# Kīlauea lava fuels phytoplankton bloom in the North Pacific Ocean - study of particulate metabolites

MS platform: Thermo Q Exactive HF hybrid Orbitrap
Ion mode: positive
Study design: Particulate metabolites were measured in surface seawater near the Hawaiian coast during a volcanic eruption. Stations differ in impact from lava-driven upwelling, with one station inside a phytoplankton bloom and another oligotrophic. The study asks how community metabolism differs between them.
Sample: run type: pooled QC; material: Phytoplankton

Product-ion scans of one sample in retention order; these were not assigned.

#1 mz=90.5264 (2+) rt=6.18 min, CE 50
above 25% of base peak at m/z 56.966, 67.511, 79.018.
5-25% at m/z 88.024, 76.516, 87.005, 113.964, 72.082, 131.974, 58.505.
below 5% at m/z 85.521, 71.568, 72.045, 73.996.

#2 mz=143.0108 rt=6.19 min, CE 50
above 25% of base peak at m/z 120.024, 97.008, 113.964, 72.938.
5-25% at m/z 56.943, 131.974, 118.968, 90.948, 78.998, 137.998.
below 5% at m/z 60.958, 108.958, 59.931, 119.988.

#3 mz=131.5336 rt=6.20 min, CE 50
above 25% of base peak at m/z 122.019, 99.004, 97.008, 71.930, 89.940, 125.961, 90.904, 107.951.
5-25% at m/z 72.938, 78.998, 90.948.
below 5% at m/z 81.026.

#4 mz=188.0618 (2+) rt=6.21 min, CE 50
above 25% of base peak at m/z 231.995, 250.006, 57.071.
5-25% at m/z 55.935, 220.103, 255.011, 90.948, 213.985, 273.021, 146.961.
below 5% at m/z 88.022, 105.935, 128.951, 134.512.

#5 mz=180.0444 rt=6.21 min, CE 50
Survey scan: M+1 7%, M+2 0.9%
above 25% of base peak at m/z 56.966.
5-25% at m/z 97.992, 132.959, 96.938.
below 5% at m/z 128.951, 102.949, 114.949, 164.040, 155.975, 116.002, 120.053, 55.935, 83.930, 140.951.

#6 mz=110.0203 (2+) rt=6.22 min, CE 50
above 25% of base peak at m/z 87.005.
5-25% at m/z 113.964, 96.010, 131.974, 98.512, 86.007, 77.999, 219.131.
below 5% at m/z 86.506, 67.055, 105.004, 219.118, 81.070, 72.938.

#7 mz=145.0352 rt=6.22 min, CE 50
above 25% of base peak at m/z 121.966, 62.930.
5-25% at m/z 122.019.
below 5% at m/z 103.956, 97.008.

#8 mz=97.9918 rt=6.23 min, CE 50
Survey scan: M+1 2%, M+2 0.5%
above 25% of base peak at m/z 56.966.

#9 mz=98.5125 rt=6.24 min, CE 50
above 25% of base peak at m/z 56.966.
below 5% at m/z 87.005.

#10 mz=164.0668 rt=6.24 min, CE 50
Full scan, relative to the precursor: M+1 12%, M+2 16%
above 25% of base peak at m/z 100.025, 118.035.
5-25% at m/z 82.014.
below 5% at m/z 116.966, 105.034, 123.040, 141.051, 122.019, 139.987, 139.981, 135.081, 80.921, 97.008, 107.086.

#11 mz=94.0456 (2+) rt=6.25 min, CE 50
above 25% of base peak at m/z 71.030, 80.035.
5-25% at m/z 82.538.
below 5% at m/z 100.025, 62.024, 89.040, 91.543, 118.035, 71.530.

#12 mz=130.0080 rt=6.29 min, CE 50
above 25% of base peak at m/z 97.008.
5-25% at m/z 120.024, 78.998, 88.953.
below 5% at m/z 55.935, 125.003, 60.987, 102.014.

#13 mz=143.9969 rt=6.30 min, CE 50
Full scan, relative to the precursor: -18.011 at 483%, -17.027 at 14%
above 25% of base peak at m/z 120.024, 97.008.
5-25% at m/z 84.960, 88.076, 78.998, 137.998, 108.114, 105.038, 66.066.

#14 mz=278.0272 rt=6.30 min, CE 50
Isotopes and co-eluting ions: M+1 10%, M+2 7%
above 25% of base peak at m/z 250.006, 231.995.
5-25% at m/z 84.960, 56.966, 221.268, 213.985, 73.992.
below 5% at m/z 268.017, 273.021, 255.011, 230.880, 184.028, 102.971, 101.933.

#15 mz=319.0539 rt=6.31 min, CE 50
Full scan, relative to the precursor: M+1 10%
above 25% of base peak at m/z 250.006, 231.995, 220.190.
5-25% at m/z 146.929, 189.078, 163.071, 73.914, 73.904.

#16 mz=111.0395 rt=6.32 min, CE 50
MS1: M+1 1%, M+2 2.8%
above 25% of base peak at m/z 87.005.
5-25% at m/z 96.010, 97.010, 88.005, 77.999.
below 5% at m/z 64.997, 100.025, 105.004, 105.015, 72.938.

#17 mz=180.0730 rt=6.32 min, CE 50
above 25% of base peak at m/z 56.966.
5-25% at m/z 97.992, 132.959, 57.071, 96.938.
below 5% at m/z 102.949, 120.053, 114.949, 155.975, 116.002, 164.040, 142.967, 140.951, 126.972.

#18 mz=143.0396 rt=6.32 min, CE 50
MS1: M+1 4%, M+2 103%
above 25% of base peak at m/z 120.024, 97.008.
5-25% at m/z 72.938, 113.964, 131.974, 56.943, 118.968, 90.948, 78.998, 137.998.
below 5% at m/z 143.040, 96.053, 60.951, 59.931.

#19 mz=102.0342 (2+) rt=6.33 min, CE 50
above 25% of base peak at m/z 56.966, 79.018, 88.024, 67.511.
5-25% at m/z 76.516, 70.013, 58.505, 97.008, 60.958, 90.526.
below 5% at m/z 97.029, 59.061, 78.998, 99.532.

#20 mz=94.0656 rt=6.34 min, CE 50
above 25% of base peak at m/z 71.030, 94.066, 80.035.
below 5% at m/z 62.025.

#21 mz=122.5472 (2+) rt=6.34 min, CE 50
above 25% of base peak at m/z 100.025, 118.035, 218.747, 218.734.
5-25% at m/z 82.014, 94.066, 105.034, 67.545, 80.163, 134.106, 205.532, 56.431, 63.495, 189.020.

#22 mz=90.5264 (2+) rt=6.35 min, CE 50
above 25% of base peak at m/z 56.966, 67.511.
5-25% at m/z 79.018, 87.005, 88.024, 76.516, 113.964, 72.081, 58.505.
below 5% at m/z 72.045, 75.291, 54.622, 106.597, 131.974.

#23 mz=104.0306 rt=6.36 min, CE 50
above 25% of base peak at m/z 62.930, 58.066, 60.958.
5-25% at m/z 97.008, 81.015, 60.082, 90.020, 60.045, 58.961, 97.939.
below 5% at m/z 63.000, 87.913, 54.999, 54.946.

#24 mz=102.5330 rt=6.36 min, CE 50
above 25% of base peak at m/z 56.966, 79.018, 88.024.
5-25% at m/z 70.013, 97.008.
below 5% at m/z 60.958, 97.029, 78.998, 74.061, 60.987, 74.097, 60.082, 74.976.

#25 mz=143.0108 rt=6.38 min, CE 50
above 25% of base peak at m/z 120.024, 97.008, 113.964.
5-25% at m/z 72.938, 56.943, 131.974, 118.968, 90.948, 78.998, 95.049, 137.998, 119.988.
below 5% at m/z 59.931, 101.950.

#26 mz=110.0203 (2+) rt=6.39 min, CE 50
above 25% of base peak at m/z 87.005.
5-25% at m/z 113.964, 96.010, 131.974, 98.513, 77.999, 86.007.
below 5% at m/z 219.764, 67.055, 219.778, 86.506, 129.979, 81.070, 100.025.

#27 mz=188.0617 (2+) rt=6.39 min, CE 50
above 25% of base peak at m/z 250.005, 231.995, 57.071.
5-25% at m/z 55.935, 213.985, 255.011, 219.984, 88.022, 134.512, 219.971, 90.948.
below 5% at m/z 268.016, 273.021, 232.999.

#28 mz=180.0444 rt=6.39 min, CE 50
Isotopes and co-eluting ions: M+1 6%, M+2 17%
above 25% of base peak at m/z 56.966.
5-25% at m/z 132.959, 97.992, 57.071.
below 5% at m/z 155.975, 96.938, 120.053, 114.948, 141.959, 102.949, 116.002, 164.040, 142.967, 140.951.

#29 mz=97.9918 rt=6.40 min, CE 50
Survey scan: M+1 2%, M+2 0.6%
above 25% of base peak at m/z 56.966.

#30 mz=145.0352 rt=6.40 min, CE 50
above 25% of base peak at m/z 121.966, 62.930.
5-25% at m/z 122.019.
below 5% at m/z 103.956, 97.008.
